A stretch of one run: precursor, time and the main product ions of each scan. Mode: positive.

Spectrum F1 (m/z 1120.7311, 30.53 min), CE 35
440.6686 91
463.5035 124
636.0947 238
654.6885 123
734.5900 221
737.6934 493
765.3602 139
766.3311 121
781.4172 193
785.4093 591
798.1719 97
826.6398 266
836.6024 312
863.7188 167
878.1094 351
879.6597 306
890.0189 207
892.4033 147
958.2881 446
964.6008 861
989.9150 269
992.6392 344
994.5919 897
1007.7506 885
1077.3018 115
1078.1487 290
1082.0627 224
1093.6315 999

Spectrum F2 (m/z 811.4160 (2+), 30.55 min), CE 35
308.2765 39
456.2078 33
666.1418 218
680.1284 740
680.8542 117
681.5468 35
722.7556 190
723.5962 40
727.9549 77
736.3430 763
737.0206 999
780.3740 35
788.1377 208
789.0319 67
793.2159 92
794.0651 74
801.7087 90
994.4158 59
1065.5669 102
1066.5471 51
1164.5432 230
1165.6379 174
1166.7194 38
1221.6237 95
1222.6509 70

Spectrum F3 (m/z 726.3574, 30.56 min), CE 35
333.1864 216
369.2151 82
461.3100 66
475.9661 66
479.7883 196
495.4081 70
506.2905 158
507.4922 82
518.5334 122
524.3853 122
528.4136 69
550.9175 71
557.9736 89
595.3972 164
596.5466 401
597.1802 210
608.6366 281
609.4570 249
610.6655 80
613.5286 794
614.4785 78
627.4161 999
642.7310 107
672.9381 78
690.6073 140
707.5676 663
708.2008 124
716.9346 231

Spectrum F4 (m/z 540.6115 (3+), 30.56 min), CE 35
159.0498 319
243.7510 212
309.0535 229
309.9229 154
341.0638 253
355.3261 320
358.3502 340
363.0289 227
394.5259 387
395.4528 236
407.1160 353
431.4437 387
440.2515 213
440.8786 269
456.3796 218
457.4404 353
471.3341 468
483.5488 647
503.5384 651
504.2928 916
505.2717 219
508.3884 172
522.2424 151
524.8590 320
665.4828 724
679.8707 436
736.3182 999
783.1160 177

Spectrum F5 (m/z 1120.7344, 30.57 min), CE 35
388.1370 618
429.1932 90
655.5143 57
678.7450 60
720.8052 87
732.6028 61
747.0342 212
750.4930 72
766.3440 223
837.8446 112
847.3768 171
878.1860 88
879.4229 416
892.6438 93
912.3348 64
948.9387 87
964.4955 57
969.8480 161
994.1543 54
1007.7362 146
1010.6693 220
1045.8846 227
1056.3702 257
1062.6357 490
1077.6051 318
1092.7188 63
1093.7430 999
1102.6143 60

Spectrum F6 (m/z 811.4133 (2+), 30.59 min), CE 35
665.7560 49
666.5362 85
679.8163 195
680.4982 308
722.7297 113
723.5534 39
727.7237 42
736.7073 999
737.5152 192
788.1582 139
789.0750 57
792.7589 35
793.6119 82
802.0603 50
1065.5481 47
1066.4849 55
1164.5632 111
1165.5800 119
1221.5840 52
1222.5930 44

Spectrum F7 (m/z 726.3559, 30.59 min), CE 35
269.1238 173
277.2632 129
295.1660 246
321.0356 145
349.2700 121
420.4927 200
424.1644 123
472.4567 158
487.1567 126
510.3962 144
563.6536 131
578.1168 140
591.3123 186
596.2189 888
608.3833 659
609.2460 279
613.5062 278
627.3581 395
628.5188 425
630.1274 115
639.5405 112
652.5452 117
682.6205 126
690.1678 192
694.4954 369
704.4901 177
707.2573 725
708.3791 999

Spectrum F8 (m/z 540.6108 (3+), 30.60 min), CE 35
159.2944 179
225.3032 470
247.1585 124
302.3638 197
326.8560 111
364.2565 128
379.2153 256
423.1238 785
424.9824 167
438.4756 111
461.0500 290
468.2413 298
471.3091 69
484.5109 346
496.1567 228
505.1105 180
505.7945 307
512.2931 659
513.2952 154
520.1084 815
522.0898 120
523.4232 385
583.0500 94
679.8212 999
809.4747 756
874.3461 625

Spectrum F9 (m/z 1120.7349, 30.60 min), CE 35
592.6693 62
654.5736 93
758.0829 67
768.1060 157
784.4100 160
789.9548 100
796.1766 54
798.4781 104
801.6263 121
808.7867 53
816.7968 136
836.5088 62
878.0743 210
879.6355 109
882.4185 186
889.7242 171
930.6842 158
964.5475 183
973.5123 90
987.7510 49
995.0892 97
1007.8276 553
1062.7522 133
1077.8174 188
1087.5183 141
1088.9233 86
1092.5034 54
1093.7227 999

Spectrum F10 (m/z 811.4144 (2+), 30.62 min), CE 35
665.8587 61
666.6686 61
679.7974 226
680.4936 308
722.7175 104
723.5671 36
727.7375 44
728.5684 32
736.6382 999
737.4706 221
788.2236 200
789.1154 63
793.2571 65
794.1013 46
801.8479 41
994.4894 39
1065.5057 56
1066.5101 51
1164.5480 149
1165.5698 108
1166.6472 36
1221.5562 44
1222.5704 42

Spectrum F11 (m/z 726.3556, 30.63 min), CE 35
215.2362 260
276.3143 73
333.1227 286
334.0223 108
349.1466 323
353.1472 137
371.1345 91
439.4776 85
466.5029 143
473.3406 152
487.1731 92
560.1346 103
596.5809 999
597.2484 91
608.3655 210
609.4039 985
613.2241 270
614.5242 246
627.6229 856
628.6413 169
654.5063 101
655.2734 105
672.1996 225
689.4825 94
707.4366 572
708.4822 348
709.2589 109
714.7053 739

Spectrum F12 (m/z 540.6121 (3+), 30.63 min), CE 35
209.3060 621
223.1980 220
240.2718 293
309.8396 666
327.1788 539
330.2278 261
346.2890 64
364.2529 119
378.0728 226
393.3810 155
409.3865 558
435.1542 162
438.2098 212
441.5622 224
461.6003 458
479.2484 174
482.5030 92
492.8332 701
494.4123 299
495.9426 912
519.1750 999
522.5156 349
531.9775 511
687.6556 234

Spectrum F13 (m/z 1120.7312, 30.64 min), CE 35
558.6979 111
574.1409 111
654.1267 66
659.4260 313
739.4003 234
836.2244 270
878.0195 177
878.7513 66
879.5648 156
890.0824 180
911.6150 81
912.4497 144
930.2476 182
948.8375 92
958.4536 151
982.6218 180
985.7242 128
990.2529 368
992.7687 74
994.6024 239
1007.8105 738
1010.6558 143
1017.3643 63
1045.1233 125
1063.6702 208
1077.8479 419
1093.7303 999
1102.4131 97

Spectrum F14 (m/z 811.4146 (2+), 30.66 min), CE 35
666.1508 121
679.8659 212
680.5055 338
722.7167 116
723.4654 38
728.2442 38
736.6744 999
737.4584 161
738.1049 32
788.1913 149
789.0189 64
793.2916 79
794.1672 49
802.0559 53
994.4864 31
1065.5764 64
1066.5706 48
1164.5718 140
1165.6338 127
1221.5815 54
1222.6462 48

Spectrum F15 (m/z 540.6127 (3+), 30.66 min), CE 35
169.8161 999
202.2005 141
219.0562 100
244.9904 158
295.2996 407
310.0738 235
313.1900 630
378.1077 655
379.3069 351
404.3593 216
429.3321 92
435.1484 457
451.0977 368
462.0680 268
479.1168 540
485.2569 254
493.5315 390
511.0375 191
513.1505 268
514.3453 83
522.2795 317
525.2552 391
531.3437 363

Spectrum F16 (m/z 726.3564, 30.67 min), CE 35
241.2388 87
269.1762 163
333.3766 129
344.8568 67
371.3647 122
378.0205 56
395.1064 84
469.1190 143
485.4403 151
489.1089 114
509.0616 70
562.1386 101
563.2568 113
571.3016 64
593.6042 180
595.6422 59
596.6138 253
608.3195 266
609.2208 999
613.4775 346
614.4894 101
627.6749 183
676.6360 161
688.9636 67
691.6371 107
701.1471 110
707.5166 171
708.2590 456

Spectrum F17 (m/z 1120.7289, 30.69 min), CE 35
525.4923 154
570.5455 151
651.6118 124
666.7087 145
673.8533 83
738.2413 155
766.0406 291
785.4042 108
836.0652 226
863.6427 320
879.3210 280
882.8372 179
889.9988 565
892.0455 156
912.7028 124
936.3328 231
947.4956 190
948.1744 224
948.9901 167
989.9752 667
994.4181 256
1007.7184 560
1010.5544 71
1034.8870 101
1062.6130 137
1063.7323 170
1093.6185 999
1103.6106 179

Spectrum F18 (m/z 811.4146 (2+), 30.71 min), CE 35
666.1871 123
679.8217 266
680.5145 307
722.4044 70
723.0793 71
727.6405 46
736.5976 999
737.4860 174
788.1402 160
789.0972 36
792.9412 59
793.6766 69
801.6885 50
994.3869 45
1065.4519 71
1066.4963 49
1164.5562 143
1165.6201 116
1221.6851 78
1222.6853 42

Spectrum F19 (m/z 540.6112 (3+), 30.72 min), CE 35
179.1891 146
184.0741 244
354.3679 279
378.2245 724
381.7200 383
385.2051 147
397.5045 157
403.4606 237
406.4195 255
408.4894 195
419.3894 119
427.3909 539
434.5578 216
442.9858 244
462.3038 300
467.1311 453
474.0793 226
478.4008 223
483.0792 711
499.4869 147
511.7546 191
512.3591 153
522.4364 281
527.0875 999
736.5461 790
776.0817 260
791.5499 363
1049.6101 432

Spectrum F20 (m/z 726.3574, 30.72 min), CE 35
315.3554 273
333.1884 251
341.0624 133
366.7592 92
371.3554 242
429.2380 92
435.3950 136
442.9442 160
506.2795 231
564.3478 142
569.1395 143
579.1276 185
596.4836 668
608.9194 427
612.4194 104
613.3243 393
614.2843 164
627.3556 999
628.4542 126
637.1146 374
657.6939 122
666.2606 88
681.6511 127
685.3645 234
691.5100 169
706.3531 91
707.2879 323
708.3898 395

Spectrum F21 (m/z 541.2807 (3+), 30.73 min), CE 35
455.2474 47
491.4099 90
492.3740 35
510.0775 81
525.9755 166
680.6088 54
736.7704 999
737.5023 118

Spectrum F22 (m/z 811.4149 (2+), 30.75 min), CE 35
308.3178 41
456.1945 34
538.2292 35
666.0439 178
671.4728 42
680.1273 893
681.0443 134
722.3326 90
723.0002 138
727.7190 64
736.3533 713
736.9980 999
737.9557 53
787.8066 127
788.5085 202
793.3550 123
794.1998 42
801.5587 67
802.3083 46
994.4690 43
995.4356 36
1065.5188 88
1066.4991 83
1164.5630 231
1165.5503 166
1166.5538 62
1221.6135 112
1222.6289 72

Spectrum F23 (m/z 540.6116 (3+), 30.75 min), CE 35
177.2528 426
195.4844 287
217.3454 123
226.3241 57
238.3273 126
243.4635 110
259.0125 120
270.3444 92
278.9554 77
285.1246 138
320.8094 164
326.0859 57
351.0956 77
378.4550 179
379.2335 79
408.0934 293
429.3781 287
441.0190 62
471.1427 151
496.4589 425
505.0182 359
509.2003 87
512.3295 149
522.1603 999
523.2624 356
626.2279 121
800.7202 153
939.7009 87

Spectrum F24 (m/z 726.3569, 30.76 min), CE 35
293.3491 200
317.2236 151
320.0875 155
384.2100 205
455.5262 99
474.1277 99
477.3827 139
486.0421 172
486.7616 126
511.6741 154
512.8657 159
548.1125 104
559.0473 161
572.2142 120
596.3768 999
608.3364 288
609.4088 440
613.2311 264
614.5353 293
627.4186 835
628.2461 280
630.6642 144
644.3132 159
655.5443 267
660.1041 172
690.2570 206
707.4228 524
708.4008 752

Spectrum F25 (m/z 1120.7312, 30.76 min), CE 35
453.4883 260
556.7428 442
635.4193 167
645.8340 460
677.7335 147
683.4999 168
762.5071 226
788.9651 216
796.6170 94
800.9883 189
811.6229 277
860.1326 342
877.9824 177
879.5759 66
882.6272 136
888.4165 215
895.9476 177
948.6886 224
970.1283 183
977.2086 177
987.4526 59
990.0848 810
1007.9766 430
1010.6522 398
1025.4578 147
1074.9681 296
1093.6174 999
1103.0199 165

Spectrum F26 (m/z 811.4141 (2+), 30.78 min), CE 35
666.1125 149
667.0053 47
679.8283 365
680.5035 466
722.7065 170
723.4700 37
727.6741 65
728.4826 33
736.3358 635
737.0103 999
788.1802 213
789.0618 49
793.1865 62
793.8544 81
801.6956 52
994.4661 45
1065.5383 93
1066.5375 66
1164.5884 211
1165.5554 149
1166.5856 45
1221.5530 106
1222.5454 60

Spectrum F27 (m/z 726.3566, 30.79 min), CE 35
315.2374 44
318.9653 44
327.1675 69
333.2094 94
352.3859 50
438.5265 103
442.4209 39
460.4000 126
468.3174 49
515.5283 57
553.6293 49
564.3508 43
567.0425 94
582.2535 46
590.1905 44
595.5197 40
596.1833 178
596.8194 103
609.5032 665
611.6652 156
613.4271 222
627.3052 685
628.5983 127
645.6406 126
647.2694 69
679.6440 163
701.2308 148
708.1966 999

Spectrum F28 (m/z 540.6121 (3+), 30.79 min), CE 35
252.4457 68
266.9605 116
311.1481 273
327.2532 147
331.2704 193
341.8325 107
368.2105 141
379.0539 341
405.3068 322
407.2075 174
429.3728 454
443.2858 130
445.1368 140
460.3088 122
469.4421 135
471.4866 58
483.3115 226
491.4819 873
497.6150 637
505.3742 270
513.4019 412
522.2184 361
523.3798 559
626.5734 440
736.7036 999
807.6941 73
872.2912 140
965.1108 431

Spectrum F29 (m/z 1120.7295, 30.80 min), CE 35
603.4461 138
659.3405 205
687.5155 101
721.3428 217
734.4948 202
738.2782 439
781.1288 179
795.5695 98
811.1877 97
835.3230 121
839.0884 106
862.5681 119
863.4508 338
879.4917 486
912.3756 415
956.8447 173
964.7466 408
983.7959 81
989.9806 119
992.3177 78
1007.8281 569
1010.6937 999
1013.7639 162
1034.5148 165
1057.1255 93
1066.4376 291
1093.7874 483
1102.1455 82

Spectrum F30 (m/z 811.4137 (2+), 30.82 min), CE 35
665.8694 85
666.5781 60
679.8100 266
680.5054 305
722.7011 141
727.7102 37
736.6188 999
737.5510 135
788.0728 169
789.0262 54
793.0775 69
793.9594 41
802.1586 42
994.4846 32
1065.5800 75
1066.5867 31
1164.5468 150
1165.6144 107
1166.7107 42
1221.6071 61
1222.6465 46

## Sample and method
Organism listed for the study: Brassica oleracea var. capitata
Mass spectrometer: LTQ-FT (Thermo Fisher Scientific)
Sample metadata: cultivar: Satsukiou; organism: Brassica oleracea var. capitata; tissue: leaf
Dataset: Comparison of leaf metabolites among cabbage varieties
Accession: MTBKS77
